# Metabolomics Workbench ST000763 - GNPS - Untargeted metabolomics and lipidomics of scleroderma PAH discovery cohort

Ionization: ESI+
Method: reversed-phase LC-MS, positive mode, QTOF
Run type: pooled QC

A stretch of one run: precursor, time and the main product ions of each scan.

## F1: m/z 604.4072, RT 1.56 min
(104.1077, 4.85%),
(184.0751, 8.19%),
(528.3515, 11.40%),
(546.3544, 100.00%)

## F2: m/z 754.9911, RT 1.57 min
(104.1076, 5.24%),
(184.0755, 8.89%),
(386.0613, 2.09%),
(459.2451, 22.78%),
(478.3198, 7.20%),
(496.3433, 85.55%),
(497.3536, 3.16%),
(518.3221, 100.00%),
(519.3265, 6.46%),
(754.9927, 42.97%)

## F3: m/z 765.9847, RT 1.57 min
(104.1074, 4.98%),
(459.2415, 19.85%),
(459.2589, 13.66%),
(459.2672, 2.99%),
(518.3201, 100.00%),
(519.3608, 3.18%),
(534.3062, 4.83%),
(765.9948, 34.74%)

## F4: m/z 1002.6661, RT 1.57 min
(104.1081, 0.67%),
(184.0753, 1.04%),
(459.2489, 1.73%),
(478.3270, 0.68%),
(496.3402, 9.19%),
(510.3653, 1.08%),
(518.3215, 6.81%),
(534.2833, 1.00%),
(754.9987, 2.04%),
(910.5433, 1.01%),
(924.5774, 0.80%),
(991.6727, 26.34%),
(992.6708, 2.08%),
(999.4272, 1.06%),
(1002.6570, 100.00%)

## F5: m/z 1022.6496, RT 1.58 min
(459.2451, 3.22%),
(460.2552, 6.45%),
(496.3332, 42.55%),
(499.3534, 8.95%),
(518.3124, 17.10%),
(518.3269, 20.04%),
(519.3174, 15.98%),
(520.3568, 2.29%),
(534.2902, 28.61%),
(535.3108, 34.77%),
(762.9685, 16.60%),
(1005.6502, 3.18%),
(1013.6481, 11.16%),
(1022.6393, 100.00%),
(1022.6645, 45.31%)

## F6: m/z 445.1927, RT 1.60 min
(223.0524, 3.08%),
(389.1311, 33.86%),
(445.1945, 100.00%)

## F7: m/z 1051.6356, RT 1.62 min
(104.1105, 5.61%),
(459.2512, 4.04%),
(460.2544, 11.79%),
(496.3381, 26.59%),
(496.3711, 4.20%),
(518.3192, 41.82%),
(518.3536, 4.29%),
(519.3285, 14.67%),
(992.6727, 12.87%),
(993.6790, 100.00%),
(993.7277, 8.91%),
(1010.6684, 7.99%),
(1013.6647, 18.01%),
(1014.6860, 6.00%),
(1015.6439, 2.00%),
(1021.6276, 10.04%),
(1029.6378, 8.06%),
(1051.6399, 44.31%)

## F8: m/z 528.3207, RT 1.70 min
(104.1072, 5.55%),
(119.0849, 1.02%),
(161.0148, 2.76%),
(162.9552, 1.79%),
(184.0658, 1.05%),
(192.9558, 3.24%),
(321.2197, 2.51%),
(339.2932, 2.58%),
(387.2641, 2.75%),
(387.2891, 1.83%),
(387.2994, 9.02%),
(419.1964, 0.95%),
(424.1349, 0.96%),
(425.2708, 1.92%),
(468.1782, 3.03%),
(469.2889, 27.44%),
(472.1843, 3.04%),
(478.2625, 4.08%),
(478.3311, 8.50%),
(498.7740, 1.04%),
(501.2373, 4.17%),
(504.3392, 10.47%),
(510.3015, 10.18%),
(528.3157, 100.00%)

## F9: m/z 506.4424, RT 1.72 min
(55.0559, 1.34%),
(100.1127, 20.98%),
(343.1958, 3.35%),
(433.1529, 10.03%),
(446.1748, 5.09%),
(461.1776, 1.94%),
(461.2012, 3.88%),
(489.2230, 5.33%),
(506.4412, 100.00%)

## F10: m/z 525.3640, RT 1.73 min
(86.1017, 1.83%),
(100.1153, 0.56%),
(104.1092, 2.45%),
(104.1165, 0.86%),
(105.1116, 1.57%),
(125.0009, 1.89%),
(127.0020, 1.43%),
(184.0730, 11.77%),
(185.0745, 5.76%),
(186.0801, 6.41%),
(187.0741, 1.16%),
(507.3433, 6.36%),
(507.3646, 9.31%),
(525.3636, 100.00%)

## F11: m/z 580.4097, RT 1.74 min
(104.1076, 2.54%),
(184.0732, 13.45%),
(504.3450, 8.25%),
(522.3568, 100.00%),
(580.4099, 14.25%)

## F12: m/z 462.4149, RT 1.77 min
(83.0873, 5.05%),
(100.1134, 22.06%),
(195.1209, 4.89%),
(281.1829, 3.91%),
(282.1856, 3.92%),
(341.0145, 3.23%),
(342.2028, 9.71%),
(342.2307, 2.16%),
(343.1929, 11.89%),
(363.1632, 4.45%),
(417.2157, 5.36%),
(445.1532, 4.92%),
(445.2068, 6.16%),
(445.2344, 4.92%),
(462.4171, 100.00%)
